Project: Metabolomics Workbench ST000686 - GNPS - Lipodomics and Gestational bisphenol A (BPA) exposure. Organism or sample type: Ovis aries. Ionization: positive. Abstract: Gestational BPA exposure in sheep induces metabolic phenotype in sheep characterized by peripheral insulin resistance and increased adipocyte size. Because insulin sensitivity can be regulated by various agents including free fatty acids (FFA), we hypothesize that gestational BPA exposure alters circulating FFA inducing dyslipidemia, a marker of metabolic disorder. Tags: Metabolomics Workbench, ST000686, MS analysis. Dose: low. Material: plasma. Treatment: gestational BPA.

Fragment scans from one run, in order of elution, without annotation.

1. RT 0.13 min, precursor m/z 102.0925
102.0898 65, 74.0957 2, 60.0820 34, 60.0455 100, 58.0674 5

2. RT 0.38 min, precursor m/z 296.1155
279.1572 13, 278.1794 5, 238.8806 25, 238.0462 11, 236.9921 6, 236.8794 13, 236.1382 4, 236.0363 11, 214.8354 24, 180.0984 27, 179.1418 100, 178.0233 5, 149.0214 19, 140.0687 9, 123.0797 11, 119.0911 4, 116.8902 25, 114.8934 19, 112.8960 4, 104.1067 7, 98.9196 21, 96.9216 32

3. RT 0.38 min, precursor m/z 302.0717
256.1148 7, 244.9540 16, 244.7832 4, 242.0125 4, 241.0135 5, 220.9402 20, 220.9074 15, 220.0739 5, 219.9462 42, 218.9441 8, 203.9723 6, 186.9962 4, 186.8258 4, 181.9807 9, 170.8516 9, 162.0557 7, 138.9380 61, 137.9426 54, 136.9394 100, 120.9658 7, 112.8952 45, 80.9485 10

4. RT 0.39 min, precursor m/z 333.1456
333.1478 7, 301.1198 5, 283.1058 2, 255.1119 5, 251.0126 2, 234.9172 67, 168.9479 3, 136.9395 100

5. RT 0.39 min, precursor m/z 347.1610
315.1374 17, 283.1078 5, 272.8276 5, 270.8292 6, 265.0586 12, 265.0240 10, 264.9642 6, 264.9233 16, 249.0515 5, 249.0292 10, 245.1299 5, 227.1173 6, 207.9936 8, 206.9832 7, 182.9636 8, 167.9528 5, 166.9496 100, 136.9395 23, 114.8922 20, 112.9036 9, 112.8942 17, 100.9158 12

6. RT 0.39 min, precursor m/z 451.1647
451.1638 17, 395.1014 5, 368.9748 12, 368.8650 13, 294.8726 45, 292.8748 33, 286.9713 100, 286.9309 5, 286.8017 6, 284.9720 15, 278.8979 6, 270.8283 24, 268.9986 10, 204.9662 51, 202.9679 9, 186.9950 9, 138.9373 5, 136.9398 12, 122.9643 19, 120.9697 5, 114.8926 47, 112.8957 42

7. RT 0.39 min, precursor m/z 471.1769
411.1623 5, 389.1312 8, 389.0914 11, 388.8757 4, 373.1021 13, 371.1559 4, 331.0689 5, 330.9598 4, 307.0767 13, 306.9084 10, 291.0981 5, 291.0712 6, 291.0413 4, 290.9058 56, 270.8315 4, 234.9149 9, 218.9428 65, 208.0160 4, 166.9483 9, 136.9392 100, 112.8967 3, 96.9238 4

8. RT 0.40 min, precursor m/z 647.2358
564.9262 53, 548.9549 75, 547.9584 13, 546.9541 26, 482.9265 100, 466.9515 78, 464.9518 34, 448.9783 13, 400.9222 16, 384.9456 27, 382.9465 25, 318.9182 55, 302.9444 84, 300.9460 50, 292.8755 15, 286.9733 15, 284.9702 32, 220.9415 29, 218.9416 28, 202.9664 12, 138.9375 34, 136.9402 34

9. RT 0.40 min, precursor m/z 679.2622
679.2652 100, 597.8762 39, 597.0029 51, 581.9017 76, 580.9102 57, 515.0319 38, 515.0057 63, 499.8959 48, 498.9005 40, 482.9258 60, 433.0049 51, 400.9238 39, 318.9183 86, 317.9245 39, 316.9187 50, 300.9454 65, 292.8766 48, 268.9977 47, 236.9173 52, 234.9174 45, 218.9425 60, 136.9393 53

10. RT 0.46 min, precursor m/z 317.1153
317.1152 13, 234.9167 16, 218.9430 38, 136.9401 100

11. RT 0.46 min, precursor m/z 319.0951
319.0954 100, 301.2157 6, 274.9100 7, 236.9151 15, 234.9150 2, 220.9411 26, 220.8995 2, 218.9429 14, 192.9053 1, 189.1633 3, 176.9342 1, 176.8727 2, 160.8993 3, 138.9380 60, 136.9402 35, 94.9298 7

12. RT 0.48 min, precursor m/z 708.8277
708.8188 63, 664.8765 19, 649.0076 19, 611.2048 37, 611.1095 21, 610.9498 19, 610.8512 54, 610.7643 47, 528.8508 22, 513.0319 26, 512.8737 17, 496.8160 17, 453.2018 16, 453.1684 100, 437.2024 16, 425.1370 31, 414.8924 31, 333.1211 24, 316.9188 27, 234.9162 30, 176.8742 44, 136.9401 25

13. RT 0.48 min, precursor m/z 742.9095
742.9093 38, 733.8487 47, 682.9199 30, 645.2020 29, 645.1196 37, 644.9308 42, 644.8491 22, 578.9097 27, 563.1995 27, 562.9236 51, 547.1260 20, 546.8320 41, 496.8915 26, 465.1365 19, 464.9509 31, 453.1639 68, 425.1356 100, 398.9283 23, 316.9200 45, 300.9427 39, 218.9424 50, 176.8733 19

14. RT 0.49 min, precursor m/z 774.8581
774.8531 100, 744.7891 10, 715.1459 20, 715.0968 40, 715.0383 30, 714.9384 20, 693.0925 20, 676.9963 39, 610.7701 9, 595.1393 37, 594.8659 83, 578.9031 59, 497.0363 34, 415.1489 15, 414.9025 19, 375.1885 29, 340.8828 14, 316.9193 59, 234.9147 12, 218.9419 25, 176.8730 30, 160.9028 37

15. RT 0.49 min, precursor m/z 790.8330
790.8332 97, 731.2608 100, 731.0967 29, 731.0509 71, 730.7151 57, 610.8506 78, 594.8828 77, 545.1537 12, 535.0909 12, 534.8444 24, 529.1657 36, 512.8769 48, 511.1125 36, 425.1385 60, 425.0547 11, 413.1456 32, 405.2072 32, 332.8993 48, 316.9165 28, 176.8735 79, 160.9035 20

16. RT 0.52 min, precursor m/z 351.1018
351.1021 100, 333.2375 4, 333.2040 1, 291.2041 1, 291.1896 1, 291.0656 5, 287.1577 1, 279.1571 1, 269.1710 2, 269.1444 3, 269.1294 12, 269.0081 5, 268.9970 10, 268.8296 3, 268.1508 5, 190.8887 2, 188.1357 4, 186.9949 10, 155.1060 1, 151.1140 1, 104.9941 8, 101.0639 3

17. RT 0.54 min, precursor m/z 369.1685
369.1683 100, 337.2329 15, 327.1844 7, 309.1737 25, 305.2420 5, 287.1613 37, 281.1714 3, 277.2215 7, 249.1120 3, 242.8766 3, 239.0646 3, 235.0966 3, 223.1126 1, 204.9664 3, 201.1233 7, 197.1333 4, 179.1479 3, 137.0957 1, 133.0639 8, 131.0844 5, 119.0839 5, 105.0710 19

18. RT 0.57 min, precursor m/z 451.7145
435.3702 17, 435.1582 17, 416.3070 100, 415.2998 17, 332.1324 30, 239.1471 88, 193.1588 34

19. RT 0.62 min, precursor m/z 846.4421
846.4441 26, 432.2394 52, 415.2128 100, 281.1389 6, 135.0808 3, 119.0859 12

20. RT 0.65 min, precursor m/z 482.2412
482.2361 100, 465.3777 8, 464.1937 11, 447.2000 7, 431.2058 17, 430.1949 33, 422.2231 96, 422.1441 6, 421.2147 11, 415.1747 6, 309.1328 28, 288.1497 7, 287.1472 10, 283.1768 19, 183.1744 11, 151.0740 12, 150.0671 9, 149.0589 10, 135.0799 37, 133.0630 12, 129.0544 10, 119.0850 18

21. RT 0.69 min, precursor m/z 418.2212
418.2195 100, 136.0831 3, 135.0801 3, 122.0958 4, 121.0921 23, 120.0891 87, 119.0857 88, 118.0730 2

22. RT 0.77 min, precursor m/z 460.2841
443.2052 7, 415.2117 100, 397.2005 2, 295.1194 3, 281.1382 15, 147.0652 3, 135.0802 27, 133.0644 3, 129.0547 3, 119.0856 88, 107.0860 3

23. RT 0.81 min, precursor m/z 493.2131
493.2127 94, 451.1642 100, 437.1454 2, 433.1542 25, 395.1025 35, 387.1918 18, 377.0917 16, 369.1812 3, 339.0388 4, 331.1308 35, 321.0278 4, 313.1181 3, 275.0679 5, 231.0764 3, 175.0142 6, 165.0302 5

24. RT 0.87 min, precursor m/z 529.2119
529.2083 50, 473.1459 100, 409.1750 23

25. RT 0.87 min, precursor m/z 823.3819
823.3770 47, 455.1666 6, 453.1627 6, 439.1991 3, 438.1993 6, 437.1926 100, 409.1745 28, 408.1878 4, 407.1800 3

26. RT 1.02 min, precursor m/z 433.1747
433.1779 44, 416.2147 100, 415.2172 8, 398.2055 5, 392.1682 13, 351.1024 5, 282.1393 11, 281.1388 8, 244.9970 2, 147.0627 4, 136.0840 11, 135.0809 19, 133.0650 4, 129.0557 4, 120.0884 24, 119.0857 97, 91.0544 2

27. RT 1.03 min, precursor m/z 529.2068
529.2068 46, 512.3857 8, 473.1463 100, 469.2136 5, 447.1297 4, 409.2636 4, 409.1745 17, 372.2357 5, 371.2274 6, 178.1122 3, 133.0863 3

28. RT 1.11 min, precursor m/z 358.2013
358.2001 93, 341.3047 19, 341.2788 12, 341.2284 20, 341.0944 59, 313.1411 46, 309.2433 22, 309.2055 8, 285.0987 7, 281.2112 17, 274.9774 20, 256.9636 100, 253.1528 8, 205.0864 16, 173.1314 6, 149.0226 20, 119.0847 7, 115.0405 8, 98.9737 7, 91.0555 12, 69.0685 9, 59.0659 7

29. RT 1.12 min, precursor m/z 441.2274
441.2239 91, 424.3474 21, 424.3325 46, 423.3520 10, 423.3235 27, 381.1942 7, 380.9626 20, 370.3208 29, 359.1896 12, 325.1396 9, 298.9565 10, 287.2008 6, 284.1774 30, 283.1769 15, 134.0883 8, 133.0825 5, 119.0844 100, 117.0726 5, 91.0561 6, 90.0629 5, 89.0606 11, 59.0640 10

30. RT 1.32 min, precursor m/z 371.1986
371.1979 100, 355.1057 1, 243.2066 1, 229.0986 1, 215.0819 10, 211.0513 1, 183.0468 1, 165.0302 1, 161.1353 1, 159.0204 22, 147.1164 2, 147.0774 1, 147.0630 1, 129.0542 3, 121.0996 1, 119.0867 1, 101.0584 2, 95.0854 1, 95.0489 1, 83.0491 2, 71.0515 1, 57.0720 1

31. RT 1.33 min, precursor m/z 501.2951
501.2965 100, 466.1099 4, 419.2050 7, 416.2139 4, 353.1913 4, 165.0282 1, 119.0839 3, 59.0621 42

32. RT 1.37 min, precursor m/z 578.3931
578.3878 12, 561.2740 3, 520.3390 100, 520.2677 4, 502.3271 10, 451.1639 7, 184.0720 17

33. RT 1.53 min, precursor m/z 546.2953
546.2959 57, 529.3719 23, 528.3423 23, 487.2208 8, 469.2719 3, 426.1625 4, 403.2307 4, 291.2309 7, 258.1083 2, 247.2057 4, 185.0762 2, 184.0727 100, 177.1120 3, 165.0906 2, 133.0851 4, 125.0002 5, 104.1073 14, 89.0605 2, 86.0964 2

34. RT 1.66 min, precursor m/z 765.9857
765.9858 15, 519.3225 15, 518.3218 100, 460.2506 3, 459.2477 30, 104.1070 5

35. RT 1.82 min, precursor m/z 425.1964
425.1978 54, 408.3401 75, 324.1934 2, 305.2157 6, 240.1518 80, 239.1481 100, 196.1257 3, 195.1223 7, 178.1140 6, 177.1124 7, 151.0943 4, 134.0891 10, 133.0858 28, 90.0640 6, 89.0606 20

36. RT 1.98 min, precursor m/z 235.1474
235.1505 31, 220.1249 100, 219.1431 4, 219.1140 11, 205.1009 25, 204.0844 8, 203.0916 4, 202.0752 4, 189.0694 3, 179.1056 32, 123.0428 6, 101.0620 2, 57.0809 3, 57.0708 12

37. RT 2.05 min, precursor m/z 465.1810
465.1784 100, 447.1677 2, 433.3330 1, 409.1173 7, 283.1725 9, 259.0121 54, 228.9984 2, 215.0803 1, 213.0511 38, 195.0407 15, 177.1092 2, 165.0304 4, 159.0247 1, 147.0182 10, 133.0856 2, 129.0161 1, 129.0092 1, 117.0098 4, 112.9991 6, 89.0581 2, 83.0494 4

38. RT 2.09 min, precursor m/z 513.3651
513.3638 100, 510.3535 2, 495.3503 7, 492.3430 2, 471.1960 2, 457.1478 11, 453.2946 1, 453.1833 2, 433.2700 1, 393.1872 1, 327.2910 2, 259.1048 1, 235.1497 1, 187.0811 2, 186.0765 8, 185.0762 5, 184.0737 21, 166.0604 1, 133.0665 1, 125.0009 4, 105.1096 2, 104.1071 5

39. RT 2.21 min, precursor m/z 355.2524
331.2166 2, 313.2044 31, 295.1936 100

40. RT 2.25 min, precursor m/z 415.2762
415.2805 17, 355.2507 6, 355.2153 8, 331.2158 3, 313.2041 31, 295.1938 100, 119.0844 4

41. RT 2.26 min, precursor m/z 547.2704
547.2661 4, 545.6011 2, 488.2828 100, 487.2802 15, 342.3086 35, 341.3060 8, 147.9847 2, 146.9816 29, 86.0967 2

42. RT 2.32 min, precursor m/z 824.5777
824.5743 100, 721.4608 1, 568.3345 1, 554.2713 1, 546.3525 49, 487.2789 13, 465.2401 6, 341.3039 2, 184.0721 1, 146.9819 1

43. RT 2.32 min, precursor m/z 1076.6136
1076.6288 32, 546.3533 100, 487.2833 4, 146.9785 5

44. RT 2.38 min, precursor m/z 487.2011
487.2006 100, 485.6505 1, 443.3483 1, 443.2538 1, 427.2190 2, 353.1266 5, 341.3055 4, 325.2427 4, 307.2321 2, 306.2335 1, 219.0542 9, 157.0609 1, 146.9810 3

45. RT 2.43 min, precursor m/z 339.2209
339.2255 28, 322.2131 9, 321.2789 5, 321.2372 4, 321.2099 100, 307.2664 10, 256.1242 5, 167.1075 4, 159.1195 4, 158.9976 3, 114.9644 9

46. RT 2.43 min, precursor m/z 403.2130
403.2106 100, 385.3094 3, 362.2294 4, 343.2033 8, 339.2190 17, 321.2120 67, 284.2686 8, 282.1358 2, 211.0966 2, 95.0851 1

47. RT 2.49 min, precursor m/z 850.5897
850.5914 100, 568.3345 8, 546.3527 69, 487.2784 16, 465.2353 19, 104.1071 2

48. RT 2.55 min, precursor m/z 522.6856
505.3524 3, 504.3399 23, 463.2162 15, 403.2126 51, 277.1818 3, 185.0774 6, 184.0735 100, 166.0710 4, 104.1081 15, 88.1136 11, 86.0973 2, 59.0643 6

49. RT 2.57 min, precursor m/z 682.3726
659.2847 24, 637.3044 100, 622.3353 10, 622.2784 4, 581.2407 54, 525.1788 12, 469.1171 3, 393.0862 3, 337.0241 2

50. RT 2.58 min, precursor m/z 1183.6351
547.3552 75, 546.3523 100, 488.2831 3, 487.2784 5

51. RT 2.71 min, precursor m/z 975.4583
975.4603 91, 967.4498 3, 966.9482 5, 661.2944 5, 660.2907 44, 659.2871 76, 655.3330 10, 654.3307 16, 639.3106 7, 638.3087 58, 637.3050 100, 582.2454 7, 581.2424 17, 525.1802 4

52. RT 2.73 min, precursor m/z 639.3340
583.2490 100, 582.2452 24, 581.2422 5, 527.1856 28, 526.1830 11, 525.1799 5, 471.1223 4, 470.1207 3, 469.1171 2, 395.0913 5, 394.0890 6, 393.0863 5, 339.0283 4, 338.0264 5, 337.0229 6

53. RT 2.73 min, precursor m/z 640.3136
640.3150 100, 584.2523 43, 583.2491 13, 582.2487 1, 528.1889 8, 527.1859 7, 526.1845 2, 472.1267 1, 471.1225 2, 396.0946 1, 395.0927 2, 394.0892 2, 340.0302 1, 339.0297 2, 338.0276 2, 337.0244 1

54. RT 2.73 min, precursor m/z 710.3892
710.3930 100, 708.1021 1, 660.2891 2, 659.2879 33, 650.3682 1, 638.3116 4, 638.2896 1, 637.3038 4, 74.0975 20

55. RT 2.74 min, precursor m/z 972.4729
972.4796 17, 655.3343 6, 654.3311 27, 638.3093 19, 637.3051 100, 581.2419 11

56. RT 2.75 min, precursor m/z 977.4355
977.4374 71, 660.2896 18, 659.7881 3, 659.2869 100

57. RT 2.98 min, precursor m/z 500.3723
500.3700 100, 483.4004 2, 483.3368 1, 433.3382 1, 301.1404 29, 239.1006 1, 195.0770 3, 151.0570 2, 151.0488 2, 107.0255 3, 89.0608 2, 88.1176 2, 88.0741 1

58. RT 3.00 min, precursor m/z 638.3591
638.3586 100, 636.2607 1, 582.2444 52, 581.2392 7, 553.2556 1, 539.2543 11, 526.1838 17, 525.1774 4, 470.1212 3, 469.1185 2, 394.0848 4, 393.0863 4, 338.0284 1, 337.0228 4, 175.0151 1, 159.0796 1, 100.1123 16

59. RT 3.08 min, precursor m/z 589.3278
589.3258 100, 587.4335 3, 337.0217 1, 309.2021 11, 59.0618 42

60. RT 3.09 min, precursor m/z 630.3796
630.3763 100, 531.2715 67, 529.5583 2, 411.1772 4, 397.2003 9, 307.1149 2, 263.1258 5, 133.0631 4, 119.0849 20, 100.1121 26, 83.0876 2

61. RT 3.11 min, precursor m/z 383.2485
383.2527 15, 359.2460 3, 341.2362 29, 323.2250 100, 301.1417 5

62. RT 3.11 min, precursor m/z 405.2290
405.2281 100, 387.2776 2, 364.2526 9, 347.2249 1, 345.2138 6, 341.2354 19, 323.2251 60, 253.2524 1, 184.0748 2

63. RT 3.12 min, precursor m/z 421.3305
421.3287 100, 404.1389 1, 403.3574 2, 389.3621 2, 389.3035 5, 385.3109 1, 361.2748 1, 361.2453 1, 357.2129 1, 349.2739 1, 339.2010 8, 333.2733 1, 326.0466 2, 321.1445 5, 314.0043 2, 298.0130 1, 269.9747 1, 179.1111 1, 147.1153 1, 109.1047 1
